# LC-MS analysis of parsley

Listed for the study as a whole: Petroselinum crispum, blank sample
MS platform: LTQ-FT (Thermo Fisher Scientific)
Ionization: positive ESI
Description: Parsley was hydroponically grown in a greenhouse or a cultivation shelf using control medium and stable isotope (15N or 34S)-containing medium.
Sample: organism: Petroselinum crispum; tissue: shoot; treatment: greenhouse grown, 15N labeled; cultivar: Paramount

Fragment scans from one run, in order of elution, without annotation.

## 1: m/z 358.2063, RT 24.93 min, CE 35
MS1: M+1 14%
Less abundant, 5 to 30%	312.8190
Abundant, over 30%	151.0249

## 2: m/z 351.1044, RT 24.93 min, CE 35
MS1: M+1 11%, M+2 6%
Low abundance, up to 5%	242.8904	263.1216	288.1665	322.2498
Less abundant, 5 to 30%	149.0238	174.9752	291.8285	318.9666	323.1316
Abundant, over 30%	333.1409

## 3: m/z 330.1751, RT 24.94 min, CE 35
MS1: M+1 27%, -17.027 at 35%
Less abundant, 5 to 30%	101.9936	198.1874	253.8447	284.0757	294.0452	315.0866	316.3008
Abundant, over 30%	106.0373	151.0150	286.2783

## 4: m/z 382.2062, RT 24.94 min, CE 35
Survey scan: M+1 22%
Less abundant, 5 to 30%	149.0298	227.1980
Abundant, over 30%	167.0657	260.7843	293.0422	297.8828	354.2508	363.6555	364.3160	372.7425

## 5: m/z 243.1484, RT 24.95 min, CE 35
Low abundance, up to 5%	99.0038	169.1285
Less abundant, 5 to 30%	85.0030	128.9757	145.0012	215.1553	224.9868
Abundant, over 30%	196.9742

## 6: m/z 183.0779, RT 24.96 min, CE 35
Less abundant, 5 to 30%	136.9819	146.9747
Abundant, over 30%	164.9185

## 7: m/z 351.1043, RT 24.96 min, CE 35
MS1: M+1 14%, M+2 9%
Less abundant, 5 to 30%	189.1092	283.1531	285.3287	291.9397	307.1283	308.0023	315.1550	319.0897	323.0826
Abundant, over 30%	333.0582

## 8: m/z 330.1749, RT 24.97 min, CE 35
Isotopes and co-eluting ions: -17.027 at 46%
Low abundance, up to 5%	105.9819	271.0558	295.0224
Less abundant, 5 to 30%	150.9132	167.9756	288.9731
Abundant, over 30%	312.3620	313.0511

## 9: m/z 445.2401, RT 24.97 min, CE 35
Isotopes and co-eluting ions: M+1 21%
Low abundance, up to 5%	133.0692	399.0640
Less abundant, 5 to 30%	401.1645	427.0768
Abundant, over 30%	150.9572	312.9089

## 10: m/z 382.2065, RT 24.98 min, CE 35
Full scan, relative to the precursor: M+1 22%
Abundant, over 30%	167.1362	322.8906	323.9980	336.0083	346.2667	354.4076	363.4263	364.2845	365.0764	367.9665

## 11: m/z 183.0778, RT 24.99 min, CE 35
Low abundance, up to 5%	129.0315
Less abundant, 5 to 30%	137.0945	146.9980
Abundant, over 30%	164.9615

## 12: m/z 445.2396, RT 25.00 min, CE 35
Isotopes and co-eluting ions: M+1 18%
Low abundance, up to 5%	133.0206
Less abundant, 5 to 30%	312.3123	401.1438	427.2503
Abundant, over 30%	151.0358	313.0399

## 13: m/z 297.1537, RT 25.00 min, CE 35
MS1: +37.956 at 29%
Less abundant, 5 to 30%	98.9683	165.1513	192.9504	238.9992	251.1827	261.2582	281.1956
Abundant, over 30%	135.0100	210.9383	279.0906

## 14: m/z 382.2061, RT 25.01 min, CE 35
Abundant, over 30%	131.9411	220.0361	248.8141	250.1040	266.0933	293.2649	336.1755	361.9939	363.8572	365.0555

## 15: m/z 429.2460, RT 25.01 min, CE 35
Less abundant, 5 to 30%	215.1016	267.1096	313.2730	371.2516	383.1352	393.1902
Abundant, over 30%	133.1065	134.8757	296.9226	411.1866

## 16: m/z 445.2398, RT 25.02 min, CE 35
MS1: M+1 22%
Low abundance, up to 5%	132.8937	427.1736
Less abundant, 5 to 30%	312.3376	401.2244
Abundant, over 30%	151.0289	313.0312

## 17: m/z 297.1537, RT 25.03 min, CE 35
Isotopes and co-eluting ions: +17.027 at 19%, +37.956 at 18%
Less abundant, 5 to 30%	99.0571	193.0566	239.1549	255.0920	261.1973	269.0755	281.0883
Abundant, over 30%	135.0034	211.0672	279.1559

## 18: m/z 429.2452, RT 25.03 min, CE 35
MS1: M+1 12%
Less abundant, 5 to 30%	215.0837	279.0523	313.3643	383.1379	385.1935	410.4224
Abundant, over 30%	133.0526	134.8583	297.0997	411.2447

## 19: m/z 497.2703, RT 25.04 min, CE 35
Low abundance, up to 5%	236.8952	334.9950	365.1828
Less abundant, 5 to 30%	167.0121
Abundant, over 30%	321.0416	478.8106

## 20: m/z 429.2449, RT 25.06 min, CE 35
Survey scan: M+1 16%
Less abundant, 5 to 30%	215.1346	296.3159	313.3524	323.1873	371.1668	393.2805
Abundant, over 30%	133.0139	134.9305	296.9206	411.1641

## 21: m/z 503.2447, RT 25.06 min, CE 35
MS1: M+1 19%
Low abundance, up to 5%	265.1566
Less abundant, 5 to 30%	162.8951	208.9112	258.8084	295.0773	309.3825	369.8575	485.2704
Abundant, over 30%	238.8995	370.7096

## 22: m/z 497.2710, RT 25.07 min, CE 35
Low abundance, up to 5%	335.1978	365.0881	478.4420
Less abundant, 5 to 30%	479.1353
Abundant, over 30%	321.0685

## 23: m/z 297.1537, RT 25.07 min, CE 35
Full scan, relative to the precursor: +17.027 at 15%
Less abundant, 5 to 30%	132.9853	193.1213	207.1948	239.2067	252.9815	261.1505	281.1637
Abundant, over 30%	135.0104	211.0448	279.1952

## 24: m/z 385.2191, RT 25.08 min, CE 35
Low abundance, up to 5%	229.1759	301.1958
Less abundant, 5 to 30%	205.0124	219.1440	223.1215	247.1647	349.1032
Abundant, over 30%	133.0660	265.0444	367.1654

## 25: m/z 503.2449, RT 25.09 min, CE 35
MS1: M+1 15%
Less abundant, 5 to 30%	163.0007	258.7554	264.9113	294.9296	309.3038	370.0864	485.2513
Abundant, over 30%	208.8153	238.9886	370.8329

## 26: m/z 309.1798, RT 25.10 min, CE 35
Low abundance, up to 5%	146.9719
Less abundant, 5 to 30%	263.1159	291.1152
Abundant, over 30%	177.0804

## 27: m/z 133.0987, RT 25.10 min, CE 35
Abundant, over 30%	86.9379

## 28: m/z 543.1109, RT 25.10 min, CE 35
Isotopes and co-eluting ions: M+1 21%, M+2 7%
Low abundance, up to 5%	319.0892
Less abundant, 5 to 30%	233.0254	309.0626	310.1042	525.0858	526.1767
Abundant, over 30%	336.9929	338.0042	413.0299	414.1099

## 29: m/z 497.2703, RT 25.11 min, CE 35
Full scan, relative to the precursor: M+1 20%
Low abundance, up to 5%	167.1545	293.0737	365.0363
Less abundant, 5 to 30%	236.9168	478.5068
Abundant, over 30%	321.1403	479.2000

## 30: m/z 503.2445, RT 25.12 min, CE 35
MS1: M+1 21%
Low abundance, up to 5%	240.9687
Less abundant, 5 to 30%	162.8850	265.0784	295.0696	309.2286	370.3005	485.2920
Abundant, over 30%	208.8061	238.8678	370.9743

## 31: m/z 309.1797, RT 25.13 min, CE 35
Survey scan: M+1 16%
Low abundance, up to 5%	263.0301
Less abundant, 5 to 30%	291.1180
Abundant, over 30%	176.9872

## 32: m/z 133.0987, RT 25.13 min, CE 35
Abundant, over 30%	86.9342

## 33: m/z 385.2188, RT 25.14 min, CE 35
Less abundant, 5 to 30%	205.0218	219.0512	223.1369	229.1290	247.0644	349.2256
Abundant, over 30%	133.1204	265.0351	367.1152

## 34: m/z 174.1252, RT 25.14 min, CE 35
Less abundant, 5 to 30%	83.9042	96.1167	115.0346	125.8962	128.0131	131.9988	146.1017
Abundant, over 30%	59.9050	113.9148	156.0454

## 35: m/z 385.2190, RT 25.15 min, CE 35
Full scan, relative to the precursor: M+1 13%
Low abundance, up to 5%	147.1053
Less abundant, 5 to 30%	205.1337	219.0098	223.0824	247.1580	331.1265	349.1948
Abundant, over 30%	133.0222	265.1761	367.1001

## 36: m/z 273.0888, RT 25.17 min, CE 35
Less abundant, 5 to 30%	140.0626
Abundant, over 30%	141.0202

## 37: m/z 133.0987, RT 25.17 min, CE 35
Abundant, over 30%	86.9433

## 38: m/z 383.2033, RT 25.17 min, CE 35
Low abundance, up to 5%	217.0451	307.0662	337.1178
Less abundant, 5 to 30%	234.9061	365.1499
Abundant, over 30%	133.0128	253.0219

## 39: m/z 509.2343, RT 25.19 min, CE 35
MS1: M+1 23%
Low abundance, up to 5%	162.9915	341.1161	377.2067
Less abundant, 5 to 30%	147.0563	180.9207	358.7665	490.5718
Abundant, over 30%	179.0238	197.0185	491.2310

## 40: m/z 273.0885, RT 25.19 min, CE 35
Less abundant, 5 to 30%	139.9467
Abundant, over 30%	140.9447

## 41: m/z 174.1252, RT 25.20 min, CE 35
Less abundant, 5 to 30%	83.9546	95.9009	97.0486	118.0342	125.9702	132.0898	144.9685	153.0776
Abundant, over 30%	113.9916	156.0432

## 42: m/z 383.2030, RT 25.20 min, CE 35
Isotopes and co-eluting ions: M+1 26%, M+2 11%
Low abundance, up to 5%	202.9277	217.0336	221.1386	337.1782
Less abundant, 5 to 30%	235.0296	365.1142
Abundant, over 30%	133.0381	253.0513

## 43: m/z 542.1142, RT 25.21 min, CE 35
Less abundant, 5 to 30%	232.0908	233.1003	308.0265	309.0562	411.2007	413.1487	524.2088
Abundant, over 30%	335.9570	337.0748	412.0279

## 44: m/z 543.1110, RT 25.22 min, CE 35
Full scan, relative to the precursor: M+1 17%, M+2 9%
Less abundant, 5 to 30%	233.0374	308.8751	318.9427	336.1843	412.1900	525.1435
Abundant, over 30%	337.0376	413.0970

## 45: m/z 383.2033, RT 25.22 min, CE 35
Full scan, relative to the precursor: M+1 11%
Low abundance, up to 5%	203.0776	337.0501
Less abundant, 5 to 30%	217.0331	234.9223	365.1354
Abundant, over 30%	133.0349	253.0129

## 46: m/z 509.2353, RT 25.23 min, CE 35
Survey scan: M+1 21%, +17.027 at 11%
Low abundance, up to 5%	305.0943	347.2060	358.8342
Less abundant, 5 to 30%	146.9975	180.9481
Abundant, over 30%	179.0666	197.0254	491.0873

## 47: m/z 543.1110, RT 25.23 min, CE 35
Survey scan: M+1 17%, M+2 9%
Low abundance, up to 5%	319.1641	526.1321
Less abundant, 5 to 30%	233.0525	309.0521	338.0009	414.0582	525.0912
Abundant, over 30%	337.0417	413.0129

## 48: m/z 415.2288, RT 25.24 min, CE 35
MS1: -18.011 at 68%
Low abundance, up to 5%	309.1597
Less abundant, 5 to 30%	146.9550	177.0957	221.0834	283.3381	339.1689	371.2752	397.1753
Abundant, over 30%	132.9974	253.0086

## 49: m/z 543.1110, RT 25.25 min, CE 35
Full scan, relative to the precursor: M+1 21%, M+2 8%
Low abundance, up to 5%	319.0348	524.6197
Less abundant, 5 to 30%	233.0517	309.0138	412.2292	525.3210
Abundant, over 30%	336.9524	413.0553

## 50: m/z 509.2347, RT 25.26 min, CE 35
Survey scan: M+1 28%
Low abundance, up to 5%	347.1686
Less abundant, 5 to 30%	147.0234	310.9161	340.6728
Abundant, over 30%	179.0275	196.9769	491.0508

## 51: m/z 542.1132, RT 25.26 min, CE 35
Low abundance, up to 5%	319.1422
Less abundant, 5 to 30%	232.0430	233.0971	308.0229	309.0504	413.1116	524.2480
Abundant, over 30%	336.0574	337.1016	411.9940

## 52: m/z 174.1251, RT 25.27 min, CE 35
Less abundant, 5 to 30%	59.9017	83.9928	96.0083	96.8653	115.1195	132.8756	146.0159
Abundant, over 30%	113.9596	131.9859	156.1081

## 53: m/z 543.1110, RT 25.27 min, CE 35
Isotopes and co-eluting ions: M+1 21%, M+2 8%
Low abundance, up to 5%	319.0535
Less abundant, 5 to 30%	233.1123	309.0286	338.0089	414.0493	525.1288	526.2062
Abundant, over 30%	337.0262	412.9875

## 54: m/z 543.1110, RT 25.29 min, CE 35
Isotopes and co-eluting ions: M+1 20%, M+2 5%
Less abundant, 5 to 30%	233.1441	309.0980	319.0194	336.3307	412.2395	525.1403
Abundant, over 30%	337.0135	413.0374

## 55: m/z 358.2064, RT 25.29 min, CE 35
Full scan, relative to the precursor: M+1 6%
Low abundance, up to 5%	196.0963
Less abundant, 5 to 30%	313.0972	340.3717
Abundant, over 30%	151.0095

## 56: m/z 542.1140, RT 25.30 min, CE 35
Low abundance, up to 5%	231.9881
Less abundant, 5 to 30%	233.0537	307.8627	309.0228	411.2808	413.1646	524.1439
Abundant, over 30%	336.0007	336.9948	412.0479

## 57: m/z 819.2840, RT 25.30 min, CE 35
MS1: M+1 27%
Less abundant, 5 to 30%	269.1314	287.1224	328.9934	347.0208	364.3890	450.9790
Abundant, over 30%	333.0689	365.0047	437.1107	801.3412

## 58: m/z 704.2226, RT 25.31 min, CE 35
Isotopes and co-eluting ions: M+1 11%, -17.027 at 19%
Less abundant, 5 to 30%	287.0110	328.7775	414.8884	450.7476	505.1203	650.5927
Abundant, over 30%	218.9829	346.9287	365.0031	520.9435

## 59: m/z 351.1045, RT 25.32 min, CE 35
Less abundant, 5 to 30%	208.0783	217.2678	225.0790	227.0423	286.9156	303.3540
Abundant, over 30%	188.9890	305.0446	319.0867	333.0853

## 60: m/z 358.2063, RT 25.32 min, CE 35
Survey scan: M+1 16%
Less abundant, 5 to 30%	313.1283	340.3709
Abundant, over 30%	150.9799

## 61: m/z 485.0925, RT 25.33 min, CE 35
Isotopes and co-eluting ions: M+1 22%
Low abundance, up to 5%	337.0443
Less abundant, 5 to 30%	467.0755
Abundant, over 30%	355.0573

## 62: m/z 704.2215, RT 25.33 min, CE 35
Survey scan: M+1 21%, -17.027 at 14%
Less abundant, 5 to 30%	287.0558	304.9501	328.9329	450.7725	521.0211	667.7856	686.0779
Abundant, over 30%	219.0054	347.2510	364.9007

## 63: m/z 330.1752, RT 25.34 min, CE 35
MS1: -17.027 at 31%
Less abundant, 5 to 30%	101.9952	105.9436	168.1024	284.2924	286.2679	294.8955	321.2470
Abundant, over 30%	151.0453	311.7427	313.1256

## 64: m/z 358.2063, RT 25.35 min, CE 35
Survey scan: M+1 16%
Low abundance, up to 5%	133.0591
Less abundant, 5 to 30%	312.8332
Abundant, over 30%	150.9701

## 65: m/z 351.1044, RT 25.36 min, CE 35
Less abundant, 5 to 30%	152.8557	269.1333	292.0820	305.2630	315.0393	323.2464	332.2893
Abundant, over 30%	189.0466	318.9977	333.2278

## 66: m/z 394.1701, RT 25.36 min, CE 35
Less abundant, 5 to 30%	137.0492	178.9462	180.9207	232.0501	340.3815	341.1737	358.3125	376.1621	378.1882
Abundant, over 30%	197.0683

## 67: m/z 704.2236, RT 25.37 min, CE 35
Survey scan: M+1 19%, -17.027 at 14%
Less abundant, 5 to 30%	218.9873	286.9335	305.0361	328.8304	347.0792	374.8765	450.8141	650.6009
Abundant, over 30%	364.9774	520.9258

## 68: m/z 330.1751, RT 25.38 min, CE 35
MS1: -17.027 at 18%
Low abundance, up to 5%	252.1379	284.3532
Less abundant, 5 to 30%	102.0108	105.9972	198.2431	286.3552	295.0037	321.2125
Abundant, over 30%	151.0535	312.0278

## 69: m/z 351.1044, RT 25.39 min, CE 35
Less abundant, 5 to 30%	122.9381	189.1078	193.2069	227.1066	291.0754	305.2214	323.1592	342.1494
Abundant, over 30%	319.0599	333.1110

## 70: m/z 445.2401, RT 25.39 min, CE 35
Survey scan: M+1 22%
Low abundance, up to 5%	133.0085
Less abundant, 5 to 30%	283.1458	297.1706	401.2019	427.2875
Abundant, over 30%	150.9624	312.8079	357.1130

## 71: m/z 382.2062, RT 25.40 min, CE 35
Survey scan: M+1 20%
Less abundant, 5 to 30%	345.7993	363.3608	376.1559
Abundant, over 30%	251.9965	253.0532	282.1346	337.0790	346.9458	364.2173	365.1958

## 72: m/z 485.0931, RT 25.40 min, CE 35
Low abundance, up to 5%	337.0038
Less abundant, 5 to 30%	467.1052
Abundant, over 30%	355.0877

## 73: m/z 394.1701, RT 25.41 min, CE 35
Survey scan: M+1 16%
Low abundance, up to 5%	246.1092
Less abundant, 5 to 30%	179.0076	323.1357	340.3538	341.0098	357.1835	375.0603	376.1656
Abundant, over 30%	197.0058	358.3806

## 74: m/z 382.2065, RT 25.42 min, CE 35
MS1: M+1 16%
Less abundant, 5 to 30%	175.0326	219.9748	231.1951	250.2719	253.1560	268.1102	306.1534	373.0422
Abundant, over 30%	252.1802	364.0627

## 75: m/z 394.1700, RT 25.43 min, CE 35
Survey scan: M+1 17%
Less abundant, 5 to 30%	179.0529	232.0791	340.7765	356.8985	357.8188	358.7262	375.4563	376.1042	376.8329
Abundant, over 30%	197.0273

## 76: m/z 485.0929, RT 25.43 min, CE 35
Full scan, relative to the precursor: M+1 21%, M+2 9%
Low abundance, up to 5%	337.0182
Less abundant, 5 to 30%	467.1609
Abundant, over 30%	355.0518

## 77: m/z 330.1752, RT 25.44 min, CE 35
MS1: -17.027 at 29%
Less abundant, 5 to 30%	101.8874	252.9237	253.8766	266.7323	285.2122
Abundant, over 30%	105.9395	151.0763	294.6912	311.3549	311.9557

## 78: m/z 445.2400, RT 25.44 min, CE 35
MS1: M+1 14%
Low abundance, up to 5%	132.9335	209.1134	297.0909
Less abundant, 5 to 30%	283.1140	401.1772	426.9997
Abundant, over 30%	150.9504	313.0200	357.0956

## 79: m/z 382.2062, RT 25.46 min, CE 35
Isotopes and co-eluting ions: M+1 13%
Less abundant, 5 to 30%	294.1650	319.1533	338.0565	353.8159
Abundant, over 30%	203.0446	252.1392	320.1367	336.1811	336.9860	364.1315

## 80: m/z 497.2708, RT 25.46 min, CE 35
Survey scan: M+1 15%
Low abundance, up to 5%	321.9644
Less abundant, 5 to 30%	149.0727	166.9625	236.9957	267.0018	335.0714	368.1420	478.3540
Abundant, over 30%	321.0663	478.9970

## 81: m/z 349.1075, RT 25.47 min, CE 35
Low abundance, up to 5%	209.1015	331.1136
Less abundant, 5 to 30%	168.9569	187.1071
Abundant, over 30%	226.9814

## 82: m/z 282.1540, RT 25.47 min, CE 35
Low abundance, up to 5%	151.0934	211.0967
Less abundant, 5 to 30%	163.0465	236.0490	264.2343	265.1401
Abundant, over 30%	228.8931	246.7345

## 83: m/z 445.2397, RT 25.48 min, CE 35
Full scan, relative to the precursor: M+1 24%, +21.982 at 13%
Low abundance, up to 5%	312.3302	359.1837	428.9706
Less abundant, 5 to 30%	283.2961	297.1433	401.2987	427.3139
Abundant, over 30%	151.0711	313.0058	357.2238

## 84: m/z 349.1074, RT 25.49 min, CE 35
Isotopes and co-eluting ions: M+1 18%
Low abundance, up to 5%	209.0060	331.0412
Less abundant, 5 to 30%	169.0118	187.1020
Abundant, over 30%	226.9971

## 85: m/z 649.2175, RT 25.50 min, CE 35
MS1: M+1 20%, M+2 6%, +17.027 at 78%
Less abundant, 5 to 30%	229.2325	467.1738	486.1685	516.5457	577.1424	619.0389
Abundant, over 30%	306.8210	324.8386	573.3077	631.1833

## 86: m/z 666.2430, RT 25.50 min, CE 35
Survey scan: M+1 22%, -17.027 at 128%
Less abundant, 5 to 30%	433.2224	446.4902	456.7872	485.9983	516.5959	537.5391
Abundant, over 30%	313.1527	630.1376	648.3058	648.9777

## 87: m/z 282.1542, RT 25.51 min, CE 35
Low abundance, up to 5%	239.0991	263.1967
Less abundant, 5 to 30%	162.8017	199.8898	246.1006	264.1584	265.0607	266.1353
Abundant, over 30%	229.0173	246.8686

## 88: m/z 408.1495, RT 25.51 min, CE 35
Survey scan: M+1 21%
Low abundance, up to 5%	371.9615	390.2838	399.0790
Less abundant, 5 to 30%	245.2686
Abundant, over 30%	211.0674

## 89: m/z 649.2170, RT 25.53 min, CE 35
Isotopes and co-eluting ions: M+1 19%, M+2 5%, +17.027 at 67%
Less abundant, 5 to 30%	481.2383	537.9941
Abundant, over 30%	307.0385	325.0937	326.7908	443.1813	458.7579	516.3297	542.8583	631.0292

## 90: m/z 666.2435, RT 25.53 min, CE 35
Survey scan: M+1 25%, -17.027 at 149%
Low abundance, up to 5%	255.0838	285.0381	630.6968
Less abundant, 5 to 30%	457.1113	458.8936	516.2401	647.9239
Abundant, over 30%	648.8085

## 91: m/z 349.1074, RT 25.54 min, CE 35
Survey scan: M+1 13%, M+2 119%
Low abundance, up to 5%	209.0768
Less abundant, 5 to 30%	168.9477	187.0702
Abundant, over 30%	227.0627

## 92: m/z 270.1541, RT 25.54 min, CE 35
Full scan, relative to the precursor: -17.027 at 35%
Low abundance, up to 5%	150.9738	234.0417	254.8934
Less abundant, 5 to 30%	152.0239	152.9436	229.0191
Abundant, over 30%	252.0753	253.0211

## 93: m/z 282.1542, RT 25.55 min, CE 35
Low abundance, up to 5%	84.9353	211.0273	218.8367	236.2806	265.1338
Less abundant, 5 to 30%	199.9664	246.3092	246.9482	264.1227
Abundant, over 30%	229.0539

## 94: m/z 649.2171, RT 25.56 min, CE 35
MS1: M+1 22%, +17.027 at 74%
Abundant, over 30%	284.9586	309.0948	325.0309	326.9401	365.1263	456.8318	458.0822	527.2430	573.1011	630.5577

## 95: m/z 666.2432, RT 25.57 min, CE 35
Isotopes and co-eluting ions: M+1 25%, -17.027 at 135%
Less abundant, 5 to 30%	255.1179	313.2419	458.7052	504.3750	516.7946	544.4612	630.9877	647.1024
Abundant, over 30%	648.1578	648.9094

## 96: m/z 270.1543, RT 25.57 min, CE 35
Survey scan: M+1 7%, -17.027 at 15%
Low abundance, up to 5%	228.9995	242.2130
Less abundant, 5 to 30%	151.0382	151.9884	152.9692	252.0984
Abundant, over 30%	252.9943

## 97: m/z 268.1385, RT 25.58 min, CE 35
Less abundant, 5 to 30%	88.9697	150.0426	151.0745	226.0945	231.7603	240.0668	258.9058
Abundant, over 30%	232.7719	250.1483	250.8460

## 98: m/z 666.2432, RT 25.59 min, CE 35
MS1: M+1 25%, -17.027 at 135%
Less abundant, 5 to 30%	284.9448	309.1283	326.8095	472.4801	473.1641	604.6480
Abundant, over 30%	459.5259	487.1993	591.2180	649.6871

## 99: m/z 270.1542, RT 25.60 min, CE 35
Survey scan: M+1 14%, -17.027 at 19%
Low abundance, up to 5%	163.0893	242.1856	260.9865
Less abundant, 5 to 30%	150.9616	153.0004	226.2248	229.0949	252.1796
Abundant, over 30%	152.0252	252.9047

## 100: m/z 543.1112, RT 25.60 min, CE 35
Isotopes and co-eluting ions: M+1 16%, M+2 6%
Low abundance, up to 5%	319.0954
Less abundant, 5 to 30%	233.0426	309.0878	309.9810	525.1524	526.0922
Abundant, over 30%	336.9475	338.0488	413.0394	414.0886
